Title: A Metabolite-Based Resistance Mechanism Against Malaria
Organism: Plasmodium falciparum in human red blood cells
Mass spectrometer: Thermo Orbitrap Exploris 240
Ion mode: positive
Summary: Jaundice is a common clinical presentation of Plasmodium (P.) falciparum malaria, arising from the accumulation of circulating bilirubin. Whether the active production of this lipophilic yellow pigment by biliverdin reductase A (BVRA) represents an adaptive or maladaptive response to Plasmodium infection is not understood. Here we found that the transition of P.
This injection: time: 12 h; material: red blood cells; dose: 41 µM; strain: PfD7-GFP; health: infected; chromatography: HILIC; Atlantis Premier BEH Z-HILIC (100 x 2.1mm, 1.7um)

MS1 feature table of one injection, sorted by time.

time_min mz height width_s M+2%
17.52 156.1494 8.0e4 27 -
17.52 896.9379 6.7e4 7 -
17.53 72.0807 3.1e5 56 -
17.53 167.1541 2.3e5 31 -
17.53 143.1542 1.4e5 28 -
17.53 117.1385 7.2e4 27 -
17.55 194.1174 2.9e5 17 -
17.56 892.2355 8.2e4 6 -
17.58 113.1072 5.3e5 23 -
17.58 102.1276 4.0e5 19 -
17.58 116.1069 1.3e5 35 -
17.58 157.1334 1.1e5 92 -
17.60 184.1807 1.9e5 36 -
17.63 182.1650 1.2e5 67 -
17.67 194.1174 2.5e5 5 -
17.70 74.0975 1.6e5 9 -
17.73 115.1229 5.0e5 17 -
17.73 113.1072 4.8e5 33 -
17.73 102.1276 3.4e5 33 -
17.73 75.0933 7.5e4 28 -
17.77 74.0956 4.0e5 5 -
17.78 74.0984 7.9e4 4 -
17.81 167.0127 1.1e5 17 -
17.91 194.1174 2.4e5 14 -
17.91 74.0971 2.3e5 4 -
17.98 194.1174 2.2e5 18 -
18.25 194.1173 1.7e5 6 -
18.29 111.0915 5.1e5 16 -
18.38 102.1275 3.1e5 16 -
18.54 111.0915 4.3e5 7 -
18.54 102.1275 2.8e5 4 -
18.71 194.1173 1.4e5 7 -
18.91 194.1173 1.5e5 17 -
18.92 60.0443 3.7e5 30 -
18.97 74.0971 1.8e5 4 -
19.24 60.0443 4.1e5 19 -
19.26 194.1173 1.6e5 13 -
19.49 194.1173 1.6e5 4 -
19.76 194.1173 1.6e5 21 -
